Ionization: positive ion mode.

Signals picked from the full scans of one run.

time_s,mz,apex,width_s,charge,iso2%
945,658.622,3.4e1,7,-,-
945,158.966,3.2e1,29,-,-
945,591.573,3.2e1,24,-,-
945,660.639,3.4e1,18,-,-
945,652.686,3.2e1,4,-,-
945,614.570,3.0e1,11,1,-
945,103.956,2.0e1,9,-,-
945,528.553,1.7e1,3,-,-
945,521.496,1.5e1,5,-,-
945,584.514,1.4e1,6,-,-
945,691.694,1.4e1,3,-,-
945,301.146,1.2e1,4,-,-
946,526.540,4.6e1,21,-,-
946,573.401,3.2e1,7,-,-
946,535.502,2.2e1,13,-,-
946,572.530,1.9e1,6,-,-
946,651.664,1.8e1,4,-,-
946,480.446,1.7e1,7,-,-
946,472.489,1.7e1,4,-,-
946,540.544,4.3e1,6,1,-
946,508.488,3.5e1,6,-,-
946,607.599,2.9e1,10,-,-
946,609.618,2.7e1,6,-,-
946,598.637,1.7e1,7,-,-
946,137.968,1.6e1,9,-,-
946,665.677,1.5e1,5,-,-
946,154.990,1.5e1,5,-,-
946,705.689,1.1e1,6,-,-
947,581.594,2.5e1,6,-,-
947,484.481,1.9e1,10,-,-
947,587.555,1.5e1,6,-,-
947,632.620,4.2e1,5,-,-
947,146.982,3.5e1,6,-,-
947,241.888,2.8e1,3,-,-
947,674.655,2.8e1,20,-,-
947,666.698,2.7e1,8,-,-
947,572.516,2.2e1,4,-,-
947,518.486,1.4e1,3,-,-
947,515.360,1.4e1,3,-,-
947,100.959,1.2e1,9,-,-
948,632.611,4.6e1,4,-,-
948,664.680,3.6e1,17,-,-
948,215.124,2.2e1,5,-,-
948,661.645,2.1e1,7,-,-
948,561.525,1.8e1,5,-,-
948,574.396,1.7e1,4,-,-
948,533.486,1.6e1,5,-,-
948,544.490,1.4e1,2,-,-
948,507.489,1.1e1,4,-,-
948,136.025,1.1e1,4,-,-
948,485.348,4.6e1,5,1,-
948,617.583,2.5e1,9,-,-
948,702.703,2.0e1,6,-,-
948,680.712,1.5e1,5,-,-
948,129.988,1.2e1,4,-,-
949,574.533,3.4e1,8,-,-
949,568.447,2.1e1,6,-,-
949,383.274,2.1e1,6,-,-
949,102.128,1.7e1,7,-,-
949,706.711,1.4e1,4,-,-
949,170.099,1.2e1,7,-,-
949,554.572,5.2e1,4,-,-
949,618.599,4.3e1,18,-,-
949,674.667,3.2e1,7,-,-
949,498.505,2.6e1,4,-,-
949,398.223,9.1e0,3,-,-
950,113.966,4.6e1,18,-,-
950,630.599,4.4e1,10,-,-
950,662.664,3.7e1,11,-,-
950,397.210,3.5e1,3,-,-
950,600.552,2.7e1,3,-,-
950,539.541,1.9e1,5,-,-
950,677.672,1.6e1,6,-,-
950,109.521,1.0e1,5,-,-
950,540.551,4.8e1,11,-,-
950,393.223,3.8e1,4,-,-
950,427.302,3.1e1,9,-,-
950,241.885,2.6e1,8,-,-
950,406.331,2.5e1,4,-,-
950,561.504,1.7e1,3,-,-
950,641.615,1.1e1,4,-,-
951,538.542,4.7e1,5,1,-
951,638.656,3.4e1,6,-,-
951,532.481,2.8e1,13,-,-
951,649.651,2.2e1,3,-,-
951,482.477,1.7e1,9,-,-
951,229.150,1.7e1,4,-,-
951,110.519,1.2e1,3,-,-
951,443.330,1.1e1,5,-,-
951,602.562,4.0e1,13,1,-
951,553.555,3.6e1,15,-,-
951,652.675,2.5e1,8,-,-
951,471.337,2.3e1,6,-,-
951,511.498,1.5e1,3,-,-
951,149.026,1.1e1,2,-,-
951,559.507,1.1e1,4,-,-
952,562.537,5.2e1,6,-,-
952,529.376,5.1e1,11,-,-
952,575.538,2.1e1,7,-,-
952,675.673,2.0e1,6,-,-
952,487.364,1.5e1,4,-,-
952,492.456,1.5e1,7,-,-
952,421.341,1.1e1,4,-,-
952,596.617,4.4e1,16,-,-
952,560.523,3.4e1,7,-,-
952,508.487,3.3e1,6,-,-
952,442.316,3.2e1,5,-,-
952,676.678,3.1e1,4,-,-
952,537.522,3.0e1,7,-,-
952,628.571,2.9e1,4,-,-
952,532.494,2.8e1,3,-,-
952,630.609,2.7e1,5,-,-
952,556.573,2.6e1,5,-,-
952,680.698,2.1e1,6,-,-
952,656.604,1.8e1,6,-,-
952,684.646,1.7e1,5,-,-
952,927.238,1.6e1,5,-,-
952,497.493,1.2e1,4,-,-
953,512.522,3.7e1,8,1,-
953,609.625,3.0e1,15,-,-
953,520.496,2.9e1,4,-,-
953,631.604,2.3e1,12,-,-
953,518.474,1.9e1,3,-,-
953,644.613,4.0e1,4,-,-
953,660.635,3.9e1,4,-,-
953,605.580,2.6e1,7,-,-
953,542.559,2.3e1,5,-,-
953,484.485,2.2e1,4,-,-
953,528.541,2.0e1,4,-,-
954,577.561,3.2e1,5,-,-
954,112.517,3.1e1,14,-,-
954,513.515,1.9e1,3,-,-
954,629.588,1.8e1,6,-,-
954,215.128,1.8e1,6,-,-
954,157.085,1.0e1,8,-,-
954,223.992,4.1e1,21,-,-
954,146.985,3.3e1,9,-,-
954,583.601,2.0e1,4,-,-
954,514.542,1.3e1,4,-,-
954,967.594,1.0e1,5,-,-
955,579.579,3.2e1,11,-,-
955,593.583,2.8e1,6,-,-
955,637.652,2.7e1,7,-,-
955,338.343,2.6e1,8,-,-
955,383.282,2.0e1,9,-,-
955,455.296,1.5e1,8,-,-
955,129.993,1.3e1,4,-,-
955,542.467,1.1e1,4,-,-
955,485.352,5.2e1,4,-,-
955,548.516,4.1e1,11,-,-
955,621.612,2.5e1,7,-,-
955,241.889,2.3e1,6,-,-
955,591.561,2.3e1,5,-,-
955,619.608,2.1e1,5,-,-
955,140.964,1.8e1,4,-,-
955,685.658,1.2e1,5,-,-
956,634.625,5.0e1,7,-,-
956,574.537,3.6e1,5,-,-
956,567.571,3.3e1,9,-,-
956,600.545,3.2e1,7,-,-
956,273.166,2.7e1,3,-,-
956,551.533,2.5e1,8,-,-
956,625.651,2.4e1,3,-,-
956,532.485,2.3e1,4,-,-
956,539.533,2.3e1,4,-,-
956,675.661,1.6e1,8,-,-
956,602.572,4.1e1,15,-,-
956,534.501,3.1e1,7,-,-
956,520.489,3.1e1,4,-,-
956,600.555,2.9e1,6,-,-
956,570.602,2.5e1,5,-,-
956,555.568,2.2e1,4,-,-
956,138.977,1.6e1,3,-,-
956,495.474,1.3e1,3,-,-
956,140.958,1.1e1,5,-,-
957,582.594,4.8e1,13,-,-
957,646.633,3.9e1,11,-,-
957,676.678,3.2e1,6,-,-
957,607.608,2.7e1,6,-,-
957,614.570,2.6e1,5,1,-
957,542.572,2.0e1,6,-,-
957,665.682,2.0e1,4,-,-
957,598.624,1.7e1,6,-,-
957,101.009,1.6e1,12,-,-
957,165.993,1.6e1,3,-,-
957,142.962,1.4e1,4,-,-
957,114.016,1.1e1,4,-,-
957,565.559,2.8e1,10,-,-
957,686.666,2.8e1,3,-,-
957,500.521,1.3e1,8,-,-
957,710.650,1.1e1,7,-,-
957,499.504,1.1e1,4,-,-
958,620.624,4.9e1,5,-,-
958,141.000,3.7e1,6,-,-
958,631.593,2.4e1,5,-,-
958,617.592,2.2e1,4,-,-
958,597.630,1.6e1,6,-,-
958,486.493,1.3e1,3,-,-
958,538.540,5.2e1,6,-,-
958,577.550,2.8e1,5,-,-
